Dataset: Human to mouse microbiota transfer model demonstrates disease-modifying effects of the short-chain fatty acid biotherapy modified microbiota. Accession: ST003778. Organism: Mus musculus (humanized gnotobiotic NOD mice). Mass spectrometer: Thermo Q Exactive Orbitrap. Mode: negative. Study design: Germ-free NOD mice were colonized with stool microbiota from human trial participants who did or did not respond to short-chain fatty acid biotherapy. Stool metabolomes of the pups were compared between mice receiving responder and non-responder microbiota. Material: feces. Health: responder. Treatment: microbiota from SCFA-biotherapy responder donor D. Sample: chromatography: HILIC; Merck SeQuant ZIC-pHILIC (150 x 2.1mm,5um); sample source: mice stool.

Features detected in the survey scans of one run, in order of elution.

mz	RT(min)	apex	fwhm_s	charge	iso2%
152.0357	10.47	6.5e5	15	-	-
224.9842	10.47	4.4e5	16	-	-
140.0352	10.47	3.2e5	31	-	-
677.3415	10.47	3.0e5	13	-	-
294.0986	10.47	2.9e5	14	-	-
283.0942	10.49	2.9e6	16	1	-
133.0505	10.49	2.8e6	24	-	-
191.0127	10.49	9.9e5	13	-	-
134.0491	10.49	9.6e5	23	-	-
287.1022	10.49	7.9e5	16	-	-
288.0864	10.49	6.7e5	13	-	-
263.0228	10.49	5.8e5	24	-	-
399.1518	10.49	5.1e5	24	-	-
335.1339	10.49	5.0e5	16	-	-
108.0453	10.49	4.4e5	23	-	-
478.1132	10.49	4.4e5	12	-	-
308.0797	10.49	3.6e5	17	-	-
278.0969	10.49	3.6e5	8	-	-
156.0302	10.49	3.4e5	28	-	-
174.0407	10.49	3.4e5	19	-	-
528.1650	10.49	3.3e5	15	-	-
207.9919	10.49	3.2e5	14	-	-
202.1084	10.49	2.9e5	15	-	-
311.1245	10.51	9.3e5	42	-	-
243.0176	10.51	7.1e5	23	-	-
231.0875	10.51	6.7e5	34	-	-
87.0086	10.51	5.4e5	12	-	-
94.0297	10.51	4.2e5	22	-	-
195.0394	10.51	3.4e5	12	-	-
173.0456	10.52	1.0e6	19	-	-
186.0407	10.52	6.6e5	15	-	-
257.1143	10.52	4.5e5	44	-	-
271.1016	10.52	4.2e5	21	-	-
150.0172	10.52	2.8e5	7	-	-
396.1888	10.54	1.7e6	19	-	-
180.0444	10.54	1.3e6	18	-	-
181.5721	10.54	1.2e6	14	2	-
527.1609	10.54	1.2e6	16	-	-
263.0655	10.54	6.6e5	21	-	-
255.0436	10.54	6.0e5	15	-	-
356.1463	10.54	5.9e5	20	-	-
147.0451	10.54	3.5e5	17	-	-
465.2350	10.54	2.8e5	9	-	-
199.0724	10.54	2.7e5	13	-	-
227.0392	10.55	5.5e5	10	-	-
274.0468	10.55	4.6e5	12	-	-
291.0914	10.55	3.9e5	15	-	-
432.1491	10.55	3.8e5	8	-	-
313.1049	10.55	3.8e5	38	-	-
339.1557	10.55	3.4e5	12	-	-
184.0613	10.57	3.0e6	20	1	-
331.0128	10.57	1.9e6	16	-	-
229.1085	10.57	6.5e5	10	-	-
303.1447	10.57	4.3e5	19	-	-
162.9599	10.57	3.1e5	31	-	-
217.0826	10.57	3.0e5	63	-	-
199.0976	10.57	3.0e5	79	-	-
307.1033	10.58	7.9e5	24	-	-
333.0282	10.58	5.5e5	14	-	-
188.9392	10.58	5.5e5	32	-	-
367.1151	10.58	4.3e5	15	-	-
348.1293	10.58	2.9e5	5	-	-
204.0512	10.60	2.9e6	15	-	-
180.0526	10.60	1.8e6	15	-	-
127.0400	10.60	1.4e6	22	-	-
297.0361	10.60	1.0e6	11	2	-
345.0799	10.60	8.6e5	15	-	-
165.0027	10.60	8.5e5	16	-	-
397.1910	10.60	3.4e5	16	-	-
294.1199	10.60	2.8e5	6	-	-
361.1140	10.61	1.3e6	18	-	-
121.0581	10.61	5.8e5	11	-	-
191.0201	10.61	5.7e5	19	-	-
248.0176	10.61	5.1e5	13	-	-
273.1101	10.61	4.7e5	14	-	-
218.1116	10.61	4.3e5	16	-	-
403.1231	10.61	4.3e5	16	-	-
368.1456	10.61	4.2e5	16	-	-
85.0294	10.61	3.9e5	34	-	-
332.0159	10.61	3.6e5	15	-	-
251.0558	10.61	3.5e5	12	-	-
172.0253	10.61	3.4e5	9	-	-
153.9980	10.61	3.3e5	9	-	-
184.0331	10.61	3.0e5	10	-	-
300.1382	10.61	2.9e5	6	-	-
162.0770	10.63	1.6e6	19	-	-
167.0018	10.63	1.2e6	16	-	-
123.9020	10.63	7.9e5	186	-	-
125.8997	10.63	5.2e5	19	-	-
351.1560	10.63	4.9e5	6	-	-
103.0399	10.63	4.8e5	25	-	-
288.0826	10.63	4.4e5	8	-	-
254.1147	10.63	3.0e5	9	-	-
112.0403	10.63	3.0e5	24	-	-
278.0900	10.64	5.3e5	5	-	-
213.0770	10.64	4.8e5	12	-	-
342.1308	10.64	4.5e5	12	-	-
357.1413	10.64	4.1e5	5	-	-
280.0288	10.64	4.0e5	7	-	-
239.1034	10.64	3.9e5	12	-	-
116.0715	10.64	3.6e5	14	-	-
219.1754	10.64	3.6e5	93	-	-
235.0457	10.64	3.3e5	5	-	-
284.1252	10.66	5.7e5	12	-	-
122.0247	10.66	5.0e5	10	-	-
216.0597	10.66	4.6e5	15	-	-
198.0769	10.66	4.2e5	8	-	-
192.0697	10.66	3.6e5	5	-	-
121.0293	10.66	3.2e5	7	-	-
180.9811	10.67	3.0e6	15	-	-
238.0719	10.67	1.4e6	26	-	-
370.0596	10.67	1.2e6	12	-	-
260.1137	10.67	9.7e5	48	-	-
184.9678	10.67	8.2e5	35	-	-
399.0824	10.67	7.4e5	15	-	-
181.0869	10.67	7.1e5	32	-	-
154.0621	10.67	6.8e5	24	-	-
189.0878	10.67	6.5e5	13	-	-
185.0567	10.67	6.2e5	22	-	-
480.1286	10.67	5.5e5	10	-	-
306.1195	10.67	4.9e5	12	-	-
278.1245	10.67	4.5e5	47	-	-
241.1201	10.67	2.9e5	7	-	-
221.0123	10.69	6.4e5	10	-	-
114.0195	10.69	4.5e5	9	-	-
187.0722	10.70	2.2e6	29	-	-
237.0984	10.70	1.3e6	33	-	-
206.0077	10.70	1.3e6	9	-	-
356.0985	10.70	6.0e5	9	-	-
398.1089	10.70	5.7e5	7	-	-
160.0809	10.70	3.9e5	7	-	-
341.1469	10.72	2.9e6	23	1	-
339.0717	10.72	1.2e6	15	-	-
96.9696	10.72	5.7e5	40	-	-
132.0451	10.72	5.2e5	5	-	-
211.0617	10.72	4.7e5	23	-	-
114.0559	10.73	1.7e6	25	-	-
303.0721	10.73	1.3e6	14	-	-
180.0663	10.73	1.1e6	6	-	-
287.0954	10.73	8.6e5	9	-	-
144.0451	10.73	8.0e5	7	-	-
142.5427	10.75	1.7e6	10	-	-
215.0826	10.75	1.6e6	15	-	-
142.0508	10.75	1.1e6	22	-	-
258.0614	10.75	8.4e5	18	-	-
184.0976	10.75	7.6e5	10	-	-
229.0826	10.75	6.9e5	15	-	-
136.0400	10.75	6.4e5	12	-	-
188.0351	10.76	3.0e6	15	-	-
157.0617	10.76	1.6e6	22	-	-
327.1194	10.76	1.5e6	18	-	-
194.0568	10.76	1.4e6	19	-	-
331.1177	10.76	1.4e6	15	-	-
304.1036	10.76	1.2e6	6	-	-
438.1036	10.76	1.2e6	20	-	-
432.0590	10.76	9.0e5	10	-	-
248.1223	10.76	6.9e5	14	-	-
226.9999	10.78	2.5e6	14	-	-
206.1027	10.78	2.1e6	16	-	-
209.0537	10.78	1.6e6	11	-	-
271.0961	10.78	1.5e6	27	-	-
293.1141	10.78	1.0e6	18	-	-
302.0879	10.78	8.8e5	14	-	-
325.1405	10.78	7.5e5	15	-	-
227.0412	10.79	2.5e6	19	-	-
153.0290	10.79	1.2e6	14	-	-
457.0626	10.79	1.1e6	15	-	-
130.0507	10.79	8.0e5	18	-	-
224.0928	10.81	1.2e6	32	-	-
197.0566	10.81	1.0e6	19	-	-
145.0503	10.81	9.1e5	17	-	-
106.9805	10.81	8.6e5	16	-	-
322.0930	10.81	7.6e5	20	-	-
318.0830	10.82	1.3e6	14	-	-
136.0344	10.82	1.2e6	14	-	-
436.0827	10.82	1.1e6	14	-	-
118.0294	10.82	7.4e5	16	-	-
252.0875	10.82	7.3e5	67	-	-
169.0177	10.82	7.1e5	6	-	-
96.9598	10.82	7.0e5	10	-	-
368.0982	10.82	6.6e5	15	-	-
147.0317	10.84	3.0e6	14	-	-
268.0200	10.84	2.3e6	18	-	-
248.0775	10.84	1.6e6	14	-	-
134.0609	10.84	9.8e5	16	-	-
192.9977	10.84	8.2e5	10	-	-
92.0654	10.84	6.9e5	19	-	-
398.0544	10.84	6.8e5	10	-	-
351.0556	10.85	3.0e6	14	-	-
227.0046	10.85	2.8e6	16	-	-
274.0932	10.85	2.3e6	101	-	-
496.1081	10.85	2.1e6	14	-	-
272.1254	10.85	1.8e6	24	-	-
135.0662	10.85	1.1e6	29	-	-
144.0452	10.85	8.5e5	8	-	-
282.0288	10.87	2.8e6	16	-	-
288.1089	10.87	1.6e6	56	-	-
162.0628	10.87	9.2e5	18	-	-
164.0646	10.88	3.0e6	29	-	-
389.1562	10.88	1.7e6	22	-	-
123.0557	10.88	1.0e6	14	-	-
397.1612	10.88	9.8e5	25	-	-
165.0659	10.88	8.4e5	5	-	-
346.1406	10.88	7.1e5	6	-	-
307.0656	10.90	1.8e6	17	-	-
535.1545	10.90	1.7e6	10	-	-
433.0884	10.90	1.5e6	18	-	-
258.0617	10.90	1.1e6	9	-	-
225.0770	10.90	1.0e6	14	-	-
192.0053	10.90	8.6e5	8	-	-
206.1230	10.90	6.4e5	6	-	-
227.0659	10.91	1.2e6	6	-	-
244.0188	10.91	1.0e6	19	-	-
128.0716	10.91	8.4e5	4	-	-
171.1025	10.91	8.0e5	63	-	-
260.1139	10.91	7.0e5	15	-	-
207.0860	10.91	6.9e5	24	-	-
220.0724	10.91	6.9e5	7	-	-
223.0830	10.93	8.2e5	19	-	-
283.0936	10.93	8.1e5	14	-	-
315.1198	10.93	4.3e5	24	-	-
299.1367	10.94	2.7e6	35	1	-
305.1254	10.94	2.6e6	15	-	-
146.0457	10.94	1.5e6	24	-	-
264.0738	10.94	1.4e6	24	-	-
261.0613	10.94	8.5e5	12	-	-
275.0768	10.94	7.0e5	18	-	-
351.1559	10.94	6.4e5	25	-	-
283.2643	10.94	5.3e5	14	-	-
93.0450	10.94	5.2e5	9	-	-
94.9805	10.96	1.8e6	319	-	-
328.1513	10.96	5.2e5	7	-	-
180.0779	10.96	4.9e5	5	-	-
346.1141	10.96	4.7e5	11	-	-
213.0879	10.96	4.3e5	9	-	-
121.0293	10.96	4.3e5	5	-	-
120.0504	10.97	1.1e6	15	-	-
276.0976	10.97	1.0e6	14	-	-
201.0403	10.97	6.9e5	37	-	-
248.0175	10.97	5.5e5	8	-	-
459.1126	10.97	5.2e5	5	-	-
227.2016	10.97	4.9e5	53	-	-
201.0768	10.97	4.5e5	11	-	-
226.0824	10.97	3.0e5	14	-	-
175.0246	10.99	1.3e6	13	-	-
365.0990	10.99	1.2e6	15	-	-
323.0771	10.99	1.1e6	14	-	-
115.0036	10.99	9.3e5	34	-	-
194.0933	10.99	4.6e5	8	-	-
350.0713	10.99	4.3e5	7	-	-
259.0940	10.99	2.9e5	9	-	-
254.1032	11.00	1.1e6	21	-	-
131.0906	11.00	5.8e5	15	-	-
325.1147	11.00	5.8e5	12	-	-
278.0887	11.00	5.7e5	7	-	-
273.0868	11.00	4.4e5	12	-	-
111.0450	11.00	4.0e5	22	-	-
187.0724	11.00	3.5e5	8	-	-
288.0709	11.00	3.0e5	5	-	-
307.1043	11.02	1.1e6	25	-	-
181.0869	11.02	8.5e5	11	-	-
189.0769	11.02	4.6e5	20	-	-
204.0595	11.02	3.4e5	10	-	-
363.1192	11.02	3.1e5	7	-	-
282.0841	11.02	3.1e5	10	-	-
313.1405	11.02	2.7e5	13	-	-
316.1518	11.03	3.2e5	11	-	-
113.0356	11.03	2.9e5	20	-	-
317.1352	11.03	2.9e5	19	-	-
398.1639	11.03	2.8e5	5	-	-
679.3569	11.03	2.7e5	7	-	-
185.0453	11.05	2.4e6	17	-	-
176.0563	11.05	2.3e6	17	-	-
211.0723	11.05	7.8e5	19	-	-
251.0227	11.05	5.6e5	5	-	-
221.0301	11.05	4.8e5	11	-	-
198.0401	11.05	4.2e5	18	-	-
276.0736	11.06	2.7e6	16	1	-
154.0510	11.06	1.4e6	22	-	-
256.0939	11.06	1.1e6	35	-	-
182.0128	11.06	8.8e5	13	-	-
155.0350	11.06	7.3e5	17	-	-
125.8998	11.06	5.7e5	166	-	-
373.1734	11.06	4.3e5	43	-	-
230.1032	11.06	3.9e5	70	-	-
255.0872	11.06	3.5e5	36	-	-
328.1026	11.06	3.3e5	61	-	-
227.1035	11.06	3.0e5	19	-	-
181.0717	11.06	3.0e5	14	-	-
283.1299	11.08	8.4e5	21	-	-
360.1418	11.08	6.8e5	15	-	-
115.0399	11.08	4.9e5	22	-	-
138.0196	11.08	4.3e5	15	-	-
213.0518	11.08	3.7e5	11	-	-
187.0611	11.09	1.8e6	30	-	-
182.0571	11.09	7.1e5	19	-	-
234.0521	11.09	5.2e5	17	-	-
224.0588	11.09	5.0e5	14	-	-
191.0198	11.09	4.3e5	17	-	-
373.1246	11.09	2.8e5	16	-	-
301.1405	11.11	5.9e5	17	-	-
298.0562	11.11	4.0e5	12	-	-
390.1513	11.11	3.3e5	18	-	-
137.0243	11.11	2.8e5	20	-	-
230.0761	11.12	9.3e5	18	-	-
259.0708	11.12	4.6e5	15	-	-
275.1131	11.12	4.0e5	17	-	-
171.0775	11.12	3.9e5	17	-	-
215.0753	11.12	3.9e5	19	-	-
342.1316	11.12	2.8e5	15	-	-
326.0877	11.12	2.8e5	8	-	-
137.0356	11.14	2.6e6	21	-	-
204.0301	11.14	2.3e6	14	-	-
218.0667	11.14	1.6e6	24	-	-
332.0776	11.14	1.6e6	15	1	-
185.0568	11.14	1.0e6	26	-	-
277.1290	11.14	9.6e5	23	-	-
174.0771	11.14	6.5e5	24	-	-
296.0999	11.14	5.8e5	18	-	-
250.0722	11.14	5.6e5	15	-	-
247.0829	11.14	5.3e5	33	-	-
184.0251	11.14	5.2e5	22	-	-
295.1296	11.14	4.6e5	25	-	-
199.0612	11.14	3.4e5	25	-	-
351.0836	11.14	3.3e5	18	-	-
369.1403	11.14	2.8e5	15	-	-
261.1344	11.15	5.7e5	16	-	-
291.0722	11.15	5.3e5	27	-	-
246.0617	11.15	5.1e5	15	-	-
241.0828	11.15	4.9e5	21	-	-
361.1125	11.15	3.9e5	18	-	-
312.1083	11.15	3.4e5	18	-	-
178.0438	11.17	1.2e6	15	-	-
219.0511	11.17	5.3e5	35	-	-
276.1090	11.18	9.9e5	36	-	-
181.0596	11.18	9.5e5	23	-	-
204.0512	11.18	6.9e5	40	-	-
455.0963	11.18	5.8e5	21	-	-
243.0610	11.18	4.6e5	18	-	-
282.2521	11.18	3.1e5	60	-	-
273.0615	11.20	1.7e6	30	1	-
260.0771	11.20	1.7e6	35	-	-
178.0733	11.20	1.5e6	15	-	-
347.1136	11.20	8.1e5	26	-	-
323.1230	11.20	6.8e5	18	-	-
212.0928	11.20	3.6e5	21	-	-
431.1182	11.20	3.3e5	36	-	-
197.0125	11.22	1.2e6	15	-	-
167.0019	11.22	7.1e5	13	-	-
172.0251	11.22	4.6e5	13	-	-
362.1830	11.22	3.6e5	18	-	-
284.0448	11.23	1.4e6	14	-	-
266.0273	11.23	6.4e5	12	-	-
116.0716	11.23	4.5e5	24	-	-
126.0560	11.23	3.3e5	38	-	-
154.0145	11.23	3.0e5	15	-	-
468.1492	11.23	2.9e5	18	-	-
290.0733	11.23	2.8e5	16	-	-
175.0611	11.25	2.6e6	25	1	-
189.0336	11.25	1.9e6	19	-	-
319.0610	11.25	1.4e6	17	-	-
248.1226	11.25	1.0e6	16	1	-
188.0564	11.25	9.8e5	25	-	-
293.0883	11.25	6.7e5	23	-	-
117.0192	11.25	6.6e5	18	-	-
264.1090	11.25	6.1e5	15	-	-
421.1353	11.25	5.5e5	30	-	-
118.9419	11.25	5.3e5	14	-	-
136.0403	11.25	3.3e5	23	-	-
236.1141	11.26	4.9e5	15	-	-
152.0023	11.26	4.3e5	12	-	-
152.0356	11.26	4.3e5	19	-	-
93.0451	11.26	4.3e5	15	-	-
261.0982	11.26	4.2e5	33	-	-
108.0454	11.26	4.1e5	31	-	-
242.0281	11.26	3.3e5	15	-	-
122.9757	11.28	1.9e6	14	-	-
281.1145	11.28	1.2e6	21	-	-
209.0124	11.28	6.6e5	27	-	-
232.0826	11.29	2.1e6	45	-	-
245.0665	11.29	1.0e6	35	-	-
181.0177	11.29	8.2e5	12	-	-
397.1861	11.29	5.2e5	13	-	-
239.0570	11.29	4.1e5	37	-	-
220.0204	11.29	3.2e5	13	-	-
292.0820	11.29	3.0e5	25	-	-
399.1766	11.29	2.8e5	85	-	-
85.0294	11.29	2.7e5	52	-	-
245.1028	11.31	3.7e5	30	-	-
385.0813	11.31	3.4e5	16	-	-
156.0779	11.31	3.1e5	16	-	-
330.1671	11.31	3.1e5	25	-	-
293.0672	11.31	2.8e5	21	-	-
446.1774	11.31	2.8e5	8	-	-
205.0352	11.32	1.9e6	20	-	-
449.1296	11.32	1.2e6	17	1	-
180.0278	11.32	1.0e6	19	-	-
176.0022	11.32	6.0e5	14	-	-
189.0881	11.32	4.7e5	17	-	-
196.0285	11.32	4.1e5	14	-	-
